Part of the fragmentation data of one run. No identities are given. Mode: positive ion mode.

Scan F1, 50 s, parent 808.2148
283.176,3.1 | 370.297,12.2 | 438.382,2.9 | 496.309,1.2 |
496.368,1.6 | 496.422,22.7 | 555.172,3.5 | 614.182,100.0 |
616.181,3.7 | 748.050,1.1 | 808.214,86.0

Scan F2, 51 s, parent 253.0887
59.063,46.4 | 88.937,2.0 | 116.968,34.1 | 134.979,2.4 |
152.987,1.8 | 195.036,100.0 | 209.191,5.7 | 253.089,8.3

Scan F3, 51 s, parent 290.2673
56.055,3.6 | 57.073,2.2 | 58.072,3.0 | 163.076,7.2 |
169.119,2.3 | 170.102,1.2 | 195.037,100.0 | 209.189,5.1 |
217.194,1.3 | 219.181,2.0 | 225.127,6.4 | 242.247,27.7 |
253.093,28.2 | 255.231,2.1 | 267.180,7.2 | 273.141,1.5 |
273.185,1.5 | 285.193,1.5

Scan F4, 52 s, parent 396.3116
60.083,1.3 | 85.030,5.9 | 144.101,1.6 | 147.117,1.2 |
149.023,3.6 | 163.075,5.9 | 217.194,1.2 | 343.154,3.4 |
365.136,5.4 | 379.917,1.7 | 381.066,1.0 | 381.111,100.0 |
388.215,57.4 | 388.281,2.7 | 388.338,1.1 | 396.312,70.3

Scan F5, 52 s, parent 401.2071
59.064,100.0 | 381.113,10.6 | 388.213,7.5 | 396.313,15.0 |
401.209,35.1

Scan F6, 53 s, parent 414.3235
85.030,1.1 | 381.111,13.0 | 388.191,1.3 | 388.213,5.1 |
396.245,1.0 | 396.313,19.8 | 397.200,1.0 | 399.954,1.4 |
400.982,1.6 | 401.208,100.0 | 414.326,19.3

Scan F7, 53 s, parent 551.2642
59.062,2.9 | 355.247,1.1 | 379.289,2.2 | 381.117,11.7 |
388.214,10.6 | 388.259,1.1 | 396.312,14.8 | 396.335,1.5 |
397.194,1.5 | 401.208,100.0 | 414.321,25.1 | 414.362,1.7 |
551.271,19.4

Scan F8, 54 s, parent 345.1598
53.042,2.0 | 77.040,1.0 | 105.034,21.0 | 106.038,17.6 |
107.039,6.9 | 145.062,1.3 | 160.087,1.9 | 161.097,29.8 |
163.075,86.6 | 164.079,100.0 | 165.056,13.4 | 165.082,71.6 |
166.907,1.0 | 170.116,1.4 | 175.111,6.5 | 179.107,12.3 |
203.107,24.3 | 221.118,69.1 | 277.181,9.8 | 277.216,3.6 |
294.208,13.6 | 328.082,1.9 | 345.160,4.0

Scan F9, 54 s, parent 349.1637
59.064,2.0 | 95.085,1.7 | 97.030,6.2 | 105.035,6.2 |
105.041,1.2 | 137.046,85.9 | 160.079,1.5 | 161.096,13.0 |
163.075,76.5 | 164.078,86.2 | 165.054,8.9 | 165.081,66.9 |
169.084,3.0 | 175.112,2.3 | 179.107,5.7 | 185.081,6.6 |
203.107,16.1 | 221.116,50.2 | 223.888,3.4 | 227.124,19.1 |
277.180,8.6 | 294.205,15.1 | 307.981,1.0 | 328.087,2.1 |
331.266,6.8 | 345.160,16.0 | 345.177,9.6 | 345.238,2.1 |
349.162,100.0

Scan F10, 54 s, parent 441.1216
99.081,1.1 | 105.034,2.0 | 137.047,3.6 | 160.990,8.5 |
163.074,10.6 | 164.079,4.6 | 164.098,1.2 | 165.082,5.1 |
169.083,1.2 | 179.000,3.8 | 180.977,2.0 | 185.078,1.6 |
187.099,2.1 | 197.013,2.2 | 198.988,1.1 | 203.107,1.6 |
221.118,8.1 | 227.124,5.5 | 277.181,2.2 | 279.056,2.6 |
283.032,1.0 | 294.211,2.8 | 301.037,1.6 | 319.087,8.8 |
337.096,2.5 | 341.071,1.7 | 345.264,2.8 | 349.051,2.2 |
349.137,2.0 | 349.164,38.9 | 349.282,1.4 | 349.302,2.0 |
349.333,1.4 | 381.101,6.8 | 399.118,4.5 | 441.124,100.0

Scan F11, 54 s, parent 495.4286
59.063,12.3 | 160.993,4.5 | 163.077,4.8 | 165.085,2.0 |
179.002,5.3 | 197.012,6.3 | 215.024,3.0 | 221.116,3.6 |
227.128,4.1 | 239.022,2.5 | 255.061,1.9 | 257.032,2.5 |
261.032,2.5 | 277.182,3.1 | 294.208,4.2 | 301.042,2.1 |
319.087,7.3 | 337.101,3.5 | 341.076,1.9 | 345.162,2.2 |
349.058,2.2 | 349.164,22.4 | 349.290,1.9 | 381.101,11.5 |
385.310,3.2 | 399.113,7.4 | 420.355,3.3 | 424.251,2.5 |
437.378,15.2 | 439.738,2.2 | 440.339,5.9 | 441.124,100.0 |
441.258,2.7 | 441.344,25.1 | 443.830,2.2 | 495.428,26.8

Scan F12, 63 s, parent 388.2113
163.075,17.1 | 335.295,3.6 | 343.157,5.3 | 353.308,1.7 |
365.141,1.8 | 371.320,3.1 | 381.112,100.0 | 388.213,93.2

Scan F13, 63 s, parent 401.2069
59.063,100.0 | 163.076,1.5 | 343.158,1.1 | 381.113,5.0 |
388.214,17.2 | 388.289,1.1 | 401.209,48.7

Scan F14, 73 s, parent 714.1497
163.075,5.1 | 184.073,9.2 | 354.276,2.6 | 385.275,78.1 |
385.323,2.1 | 393.196,3.0 | 395.315,3.1 | 396.319,5.7 |
407.259,8.4 | 487.226,3.6 | 502.365,1.8 | 508.290,1.8 |
520.341,41.9 | 526.297,79.9 | 526.428,1.9 | 530.244,1.5 |
531.253,35.4 | 534.303,1.5 | 537.130,1.5 | 573.261,3.2 |
588.466,1.6 | 589.909,1.6 | 590.145,1.6 | 590.325,95.3 |
590.391,2.7 | 590.419,2.2 | 590.455,3.1 | 610.147,14.0 |
616.166,1.5 | 616.183,5.1 | 642.134,3.3 | 654.137,44.5 |
672.143,100.0 | 696.084,1.7 | 711.927,1.7 | 714.151,76.9

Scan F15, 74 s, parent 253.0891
59.063,37.6 | 88.937,1.6 | 116.969,32.9 | 134.979,2.0 |
152.990,2.3 | 195.036,100.0 | 237.084,5.2 | 253.089,6.9

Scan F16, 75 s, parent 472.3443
245.227,1.5 | 424.342,55.2 | 428.385,5.4 | 442.356,100.0 |
472.344,48.2

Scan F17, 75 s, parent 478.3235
163.077,0.7 | 329.204,0.7 | 337.274,16.0 | 412.277,0.6 |
424.343,13.3 | 428.385,1.6 | 430.295,0.8 | 434.264,2.4 |
442.354,28.3 | 443.290,0.5 | 448.278,0.7 | 449.286,0.9 |
472.344,27.1 | 476.810,1.3 | 478.324,100.0

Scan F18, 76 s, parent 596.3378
86.096,0.8 | 146.980,2.7 | 184.073,62.6 | 195.037,1.6 |
196.039,0.7 | 203.182,1.0 | 269.229,0.8 | 329.017,0.9 |
330.278,1.1 | 337.274,2.0 | 361.275,25.9 | 371.054,1.9 |
372.060,3.8 | 383.257,4.3 | 424.344,2.4 | 434.258,1.0 |
442.346,2.3 | 442.364,1.7 | 472.314,0.7 | 472.346,2.4 |
476.837,1.0 | 478.325,26.2 | 484.285,1.0 | 502.293,21.6 |
507.249,28.7 | 507.302,1.2 | 510.290,0.7 | 550.339,0.7 |
564.532,1.3 | 566.242,1.6 | 566.324,65.8 | 566.379,1.1 |
594.460,1.4 | 596.335,100.0

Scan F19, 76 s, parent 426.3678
59.062,13.4 | 60.083,4.4 | 85.030,6.7 | 86.033,2.7 |
87.035,2.0 | 143.156,2.5 | 145.099,1.7 | 161.138,3.3 |
169.112,1.4 | 176.107,38.4 | 179.144,1.4 | 180.149,1.9 |
195.036,2.4 | 210.939,2.5 | 224.107,1.6 | 247.234,2.2 |
252.985,5.0 | 253.035,1.1 | 254.151,1.1 | 279.089,10.1 |
295.033,8.1 | 296.197,3.0 | 301.288,2.7 | 312.249,2.5 |
318.315,1.9 | 319.299,6.1 | 324.203,1.9 | 325.228,100.0 |
337.119,1.3 | 337.183,2.6 | 337.230,1.3 | 337.274,2.9 |
337.308,17.2 | 337.329,3.2 | 343.200,2.9 | 355.315,2.0

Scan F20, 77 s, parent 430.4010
59.063,16.8 | 144.095,1.1 | 176.107,4.9 | 279.095,1.5 |
325.227,24.4 | 325.248,2.6 | 337.208,2.6 | 337.269,2.6 |
337.310,1.8 | 425.036,2.6 | 426.035,1.1 | 426.270,1.5 |
426.297,2.2 | 426.351,100.0 | 430.401,11.5

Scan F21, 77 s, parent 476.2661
105.033,4.1 | 163.076,60.7 | 165.084,1.3 | 176.106,3.6 |
195.035,2.6 | 221.127,1.0 | 319.303,3.0 | 324.209,1.2 |
325.232,33.3 | 337.311,3.7 | 425.005,4.2 | 426.310,9.6 |
426.350,100.0 | 430.246,2.1 | 430.346,13.7 | 430.397,21.4 |
430.425,1.4 | 459.231,2.9 | 459.246,3.9 | 476.266,15.4

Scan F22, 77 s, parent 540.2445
161.135,1.2 | 163.080,1.5 | 184.073,18.5 | 240.100,1.8 |
283.177,2.0 | 299.262,3.6 | 325.237,3.8 | 327.210,1.3 |
343.195,1.3 | 361.274,3.3 | 383.263,1.4 | 426.320,5.6 |
426.353,17.2 | 430.396,5.8 | 447.343,1.5 | 463.208,2.0 |
464.282,1.5 | 464.315,10.1 | 464.345,2.5 | 476.258,3.3 |
476.276,3.8 | 479.187,13.8 | 480.808,1.0 | 481.238,13.6 |
481.271,2.1 | 482.327,100.0 | 482.407,1.5 | 497.193,1.0 |
524.279,20.9 | 524.315,2.4 | 524.372,2.7 | 524.459,1.1 |
540.246,15.7

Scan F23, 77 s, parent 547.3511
184.075,21.8 | 185.076,5.0 | 186.076,8.0 | 187.080,4.3 |
210.971,2.9 | 221.142,2.3 | 299.256,2.7 | 325.226,6.9 |
327.197,6.4 | 327.220,2.1 | 343.199,9.5 | 383.262,2.3 |
405.226,1.6 | 426.349,24.4 | 427.007,1.6 | 445.034,2.5 |
464.315,11.7 | 476.276,2.6 | 479.193,21.9 | 479.214,2.6 |
481.236,20.3 | 482.292,1.7 | 482.325,100.0 | 482.360,5.0 |
482.404,2.6 | 522.622,1.8 | 524.277,25.6 | 524.357,7.6 |
524.442,3.6 | 539.229,5.5 | 540.223,3.2 | 540.249,20.2 |
540.275,2.3 | 540.400,5.5 | 540.453,13.9 | 547.349,40.9

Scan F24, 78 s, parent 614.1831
184.073,5.3 | 217.018,9.3 | 227.204,2.8 | 248.214,1.8 |
327.204,3.4 | 411.054,2.3 | 426.359,15.3 | 429.041,1.8 |
429.057,1.8 | 429.278,2.4 | 464.315,3.4 | 476.261,1.9 |
479.184,17.2 | 481.236,5.9 | 482.225,4.4 | 482.328,37.7 |
482.403,4.1 | 524.279,9.3 | 524.355,2.6 | 524.476,2.0 |
540.241,12.9 | 540.445,4.0 | 547.328,2.3 | 547.353,16.3 |
547.394,2.7 | 547.427,2.7 | 555.151,6.0 | 555.177,5.9 |
587.055,3.1 | 605.065,2.8 | 605.232,2.8 | 605.317,8.7 |
605.345,6.1 | 605.392,7.9 | 605.440,3.5 | 614.183,100.0

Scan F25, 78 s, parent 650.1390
217.016,2.7 | 378.081,1.2 | 411.280,3.9 | 426.338,1.3 |
429.041,1.8 | 459.248,1.4 | 464.315,3.0 | 479.134,1.4 |
479.176,1.4 | 479.190,3.0 | 481.238,1.9 | 482.329,17.3 |
482.351,2.3 | 496.150,3.8 | 497.220,1.4 | 524.271,8.0 |
524.468,2.0 | 530.380,2.0 | 540.257,5.0 | 540.458,1.5 |
547.269,2.0 | 547.333,4.4 | 547.355,8.4 | 547.394,1.5 |
555.167,17.0 | 587.055,1.3 | 605.323,5.8 | 605.381,1.1 |
605.391,5.3 | 614.113,2.1 | 614.186,100.0 | 614.347,1.6 |
614.455,3.7 | 650.139,16.5

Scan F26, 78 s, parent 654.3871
165.084,1.8 | 184.073,6.2 | 217.016,2.1 | 227.207,1.6 |
415.253,1.1 | 426.362,5.2 | 464.332,1.2 | 479.194,5.5 |
482.297,1.6 | 482.332,13.3 | 487.026,3.2 | 524.273,4.9 |
540.229,5.0 | 540.448,2.5 | 547.340,1.6 | 547.368,12.8 |
547.427,1.7 | 555.169,32.6 | 596.339,16.0 | 605.321,10.5 |
605.397,5.3 | 605.420,1.8 | 605.431,4.0 | 614.183,100.0 |
614.279,7.5 | 614.442,1.8 | 650.104,8.2 | 650.139,29.4 |
650.191,6.4 | 650.386,5.5

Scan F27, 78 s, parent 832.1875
184.072,5.7 | 367.189,2.6 | 411.045,2.7 | 426.348,3.7 |
464.329,4.8 | 479.182,2.0 | 482.322,20.6 | 496.155,2.0 |
521.135,10.2 | 524.460,6.2 | 540.450,5.2 | 547.327,3.1 |
547.354,7.9 | 547.384,2.1 | 555.141,5.3 | 555.159,7.2 |
555.179,6.3 | 591.115,2.2 | 594.171,9.8 | 594.264,4.4 |
596.341,3.3 | 596.354,7.4 | 605.341,8.8 | 605.391,9.9 |
614.183,100.0 | 614.449,2.2 | 638.169,18.7 | 650.142,37.0 |
650.180,2.3 | 654.125,1.1 | 654.211,3.4 | 654.316,6.3 |
654.352,3.4 | 654.401,9.2 | 656.174,16.1 | 832.190,95.8

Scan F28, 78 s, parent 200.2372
54.988,9.7 | 56.969,2.9 | 57.074,2.7 | 71.953,11.9 |
98.975,100.0 | 116.986,5.9 | 140.002,12.0 | 147.081,1.2 |
158.016,1.8 | 159.005,4.8 | 159.033,7.9 | 177.008,4.9 |
177.048,2.6 | 200.237,21.0

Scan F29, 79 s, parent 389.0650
116.968,10.4 | 134.978,1.2 | 152.989,1.6 | 195.036,100.0 |
200.237,2.2 | 329.009,1.8 | 371.056,15.1 | 389.064,4.4

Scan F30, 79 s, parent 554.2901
131.086,1.1 | 143.086,1.3 | 145.101,1.1 | 184.073,14.1 |
354.278,1.3 | 413.270,100.0 | 505.238,1.6 | 526.328,4.1 |
526.349,1.0 | 544.341,75.8 | 548.270,3.7 | 548.339,9.6 |
554.290,62.5

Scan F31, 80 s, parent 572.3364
184.073,76.1 | 185.075,1.1 | 413.270,6.7 | 544.344,4.7 |
550.331,1.5 | 552.349,0.9 | 554.289,6.0 | 568.341,10.9 |
570.357,26.1 | 570.464,1.7 | 570.541,1.0 | 572.336,100.0

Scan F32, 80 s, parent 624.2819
105.033,1.9 | 163.075,75.4 | 184.072,1.6 | 221.118,9.8 |
319.197,2.1 | 337.208,1.3 | 369.134,9.7 | 427.172,2.5 |
427.193,1.1 | 439.194,1.0 | 473.204,1.8 | 483.249,1.7 |
498.160,1.1 | 499.212,2.0 | 500.160,3.4 | 502.261,2.6 |
503.194,2.4 | 542.328,1.6 | 557.162,1.2 | 558.168,1.2 |
558.288,7.7 | 559.171,14.7 | 566.326,1.2 | 570.353,1.8 |
570.372,1.6 | 572.336,27.9 | 607.254,11.4 | 618.012,1.7 |
618.184,100.0 | 618.311,39.2 | 624.283,50.4

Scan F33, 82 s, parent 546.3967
89.061,1.8 | 133.085,2.3 | 147.081,1.1 | 157.104,1.2 |
165.092,2.8 | 177.113,3.1 | 184.073,46.9 | 185.077,8.2 |
186.076,4.6 | 203.181,2.6 | 209.117,2.0 | 221.141,1.4 |
244.058,1.7 | 247.206,5.6 | 269.229,4.2 | 291.232,8.9 |
315.187,1.1 | 330.281,2.7 | 335.255,1.7 | 335.265,1.1 |
389.271,86.7 | 403.233,12.7 | 441.319,1.7 | 479.190,1.1 |
487.233,1.1 | 502.331,2.2 | 520.342,3.0 | 528.340,7.3 |
528.602,1.1 | 529.378,40.3 | 530.187,2.4 | 530.238,30.3 |
530.289,85.5 | 530.413,1.9 | 544.657,1.9 | 546.401,100.0

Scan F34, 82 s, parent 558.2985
104.106,3.9 | 162.956,0.9 | 177.114,1.2 | 184.074,17.3 |
185.077,1.3 | 186.078,1.8 | 195.037,1.1 | 209.117,2.7 |
247.210,3.4 | 269.230,1.5 | 291.233,5.5 | 315.187,1.1 |
335.263,2.1 | 337.208,0.8 | 389.271,19.4 | 403.236,6.2 |
437.983,1.3 | 485.202,1.1 | 485.347,1.1 | 499.225,17.4 |
502.264,3.7 | 528.337,4.2 | 529.376,26.3 | 529.416,1.9 |
530.123,1.2 | 530.234,6.4 | 530.257,1.9 | 530.286,17.0 |
530.343,3.1 | 546.191,2.0 | 546.260,4.0 | 546.354,70.4 |
546.400,65.8 | 556.530,0.9 | 556.552,0.9 | 558.296,100.0

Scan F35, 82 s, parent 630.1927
165.091,1.1 | 184.072,2.6 | 247.208,2.2 | 291.233,6.6 |
396.073,1.5 | 403.245,1.0 | 447.260,3.5 | 498.155,1.7 |
499.224,2.3 | 529.377,3.5 | 530.287,2.4 | 546.336,2.2 |
546.359,2.4 | 546.403,5.0 | 557.168,6.4 | 558.298,13.9 |
558.424,3.0 | 571.181,6.4 | 572.338,3.4 | 573.404,31.5 |
588.546,1.0 | 590.212,1.1 | 590.237,1.1 | 590.311,2.5 |
590.429,99.0 | 628.194,1.2 | 630.196,100.0

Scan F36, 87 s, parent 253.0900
59.063,38.0 | 88.938,1.5 | 116.968,32.3 | 134.978,2.2 |
152.989,2.2 | 195.036,100.0 | 217.018,1.0 | 237.085,4.6 |
253.090,7.0

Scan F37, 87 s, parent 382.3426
59.063,84.1 | 147.118,4.4 | 149.133,3.0 | 175.142,3.3 |
195.035,26.4 | 212.240,6.5 | 221.192,4.1 | 223.205,3.3 |
301.288,7.2 | 307.260,9.7 | 311.000,4.4 | 311.013,4.4 |
319.304,8.9 | 324.299,20.7 | 329.007,7.0 | 330.020,12.1 |
332.287,3.0 | 332.335,100.0 | 335.303,4.1 | 336.325,15.5 |
337.312,12.2 | 341.174,10.2 | 347.260,3.1 | 353.327,11.5 |
354.334,59.1 | 355.323,17.5 | 365.315,11.3 | 365.335,3.2 |
371.054,28.2 | 371.185,6.4 | 371.296,3.2 | 371.330,5.9 |
372.053,10.2 | 372.263,10.7 | 372.350,48.4 | 382.345,39.1

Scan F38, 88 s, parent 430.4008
59.063,100.0 | 148.891,5.9 | 195.036,8.6 | 195.122,3.6 |
196.038,3.2 | 250.151,3.6 | 250.995,8.8 | 269.004,31.7 |
293.018,4.4 | 307.262,4.0 | 311.016,13.8 | 313.195,4.0 |
319.305,11.6 | 324.287,3.1 | 329.012,9.2 | 332.303,5.2 |
332.330,27.6 | 332.358,4.6 | 336.315,5.2 | 336.335,5.7 |
341.193,3.1 | 354.341,17.4 | 355.324,4.8 | 365.325,4.3 |
371.054,19.2 | 371.077,6.5 | 372.344,13.3 | 372.360,5.4 |
377.292,3.3 | 377.321,4.4 | 382.249,11.1 | 382.330,3.3 |
382.347,19.7 | 382.366,3.9 | 394.330,90.2 | 430.399,58.0

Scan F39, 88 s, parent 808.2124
165.089,2.3 | 177.112,4.9 | 184.070,4.7 | 209.117,2.4 |
247.207,4.0 | 291.236,4.0 | 291.255,2.8 | 319.292,5.2 |
332.335,2.3 | 335.267,5.0 | 359.209,20.7 | 360.929,2.1 |
361.282,3.4 | 372.061,2.8 | 382.340,6.4 | 387.293,75.4 |
394.334,8.5 | 430.331,3.0 | 430.399,2.2 | 430.415,8.3 |
451.364,8.4 | 468.387,16.7 | 485.348,58.9 | 502.219,7.3 |
502.291,12.2 | 502.373,96.5 | 502.418,4.9 | 510.292,3.3 |
510.313,4.1 | 528.263,3.3 | 528.314,44.4 | 528.391,25.8 |
614.182,92.3 | 614.236,2.7 | 616.183,6.3 | 808.213,100.0

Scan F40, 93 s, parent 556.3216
184.074,10.4 | 185.077,5.2 | 186.078,3.9 | 415.286,30.3 |
478.328,3.1 | 480.338,8.8 | 497.345,2.3 | 498.348,100.0

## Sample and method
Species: Rattus norvegicus
Preparation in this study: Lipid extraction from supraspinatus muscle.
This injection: setting: right shoulder; health: rotator cuff tear; material: supraspinatus muscle; time: 10 days after surgery
Title: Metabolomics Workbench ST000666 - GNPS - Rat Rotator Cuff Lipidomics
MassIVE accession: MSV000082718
